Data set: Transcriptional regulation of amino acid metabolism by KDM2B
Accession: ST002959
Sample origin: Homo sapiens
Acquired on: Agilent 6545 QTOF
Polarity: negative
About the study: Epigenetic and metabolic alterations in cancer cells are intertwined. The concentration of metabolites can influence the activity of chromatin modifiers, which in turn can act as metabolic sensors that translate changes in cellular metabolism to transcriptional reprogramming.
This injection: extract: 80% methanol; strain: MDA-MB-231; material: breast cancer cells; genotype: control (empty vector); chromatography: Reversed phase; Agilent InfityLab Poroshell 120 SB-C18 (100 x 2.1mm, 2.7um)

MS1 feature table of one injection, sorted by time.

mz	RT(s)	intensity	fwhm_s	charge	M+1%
313.2389	965	8.9e4	13	1	21
439.1188	967	2.4e5	5	1	35
311.2231	967	7.0e4	7	-	-
371.1719	967	4.0e4	4	-	-
160.9753	969	4.4e4	14	-	-
307.1584	970	1.2e5	6	1	18
146.0303	970	3.8e4	9	-	-
317.1868	971	1.1e5	4	1	22
355.1951	971	4.4e4	7	-	-
291.0656	972	1.6e5	8	-	-
371.2436	972	7.2e4	4	-	-
229.1807	972	4.9e4	4	-	-
255.1962	972	3.9e4	4	-	-
189.9306	973	7.2e4	10	-	-
273.1270	973	4.9e4	24	-	-
343.2128	973	3.8e4	5	-	-
409.1080	973	5.5e4	4	-	-
243.1961	973	3.8e4	8	-	-
415.3188	974	3.7e5	4	1	21
287.2231	974	1.5e5	6	1	18
427.0989	975	1.9e5	5	1	31
473.1040	975	5.9e4	4	1	36
291.0073	976	1.4e5	10	-	-
517.1286	978	5.4e4	6	1	36
345.0614	978	5.1e4	170	-	-
188.9322	979	1.2e5	315	-	-
206.0497	979	1.1e5	8	-	-
129.0197	979	4.8e4	11	-	-
416.9999	979	4.1e4	28	-	-
269.2125	979	2.2e5	5	1	18
102.9473	979	1.7e5	303	-	-
512.2994	981	2.9e5	4	1	24
277.1919	981	4.4e4	17	-	-
221.9024	982	6.0e4	52	-	-
247.0279	984	2.4e5	205	-	-
305.1756	984	6.5e4	6	1	22
291.0073	985	1.4e5	18	-	-
257.2120	985	4.0e4	4	-	-
397.1384	985	9.2e4	7	1	23
221.9461	985	5.4e4	5	-	-
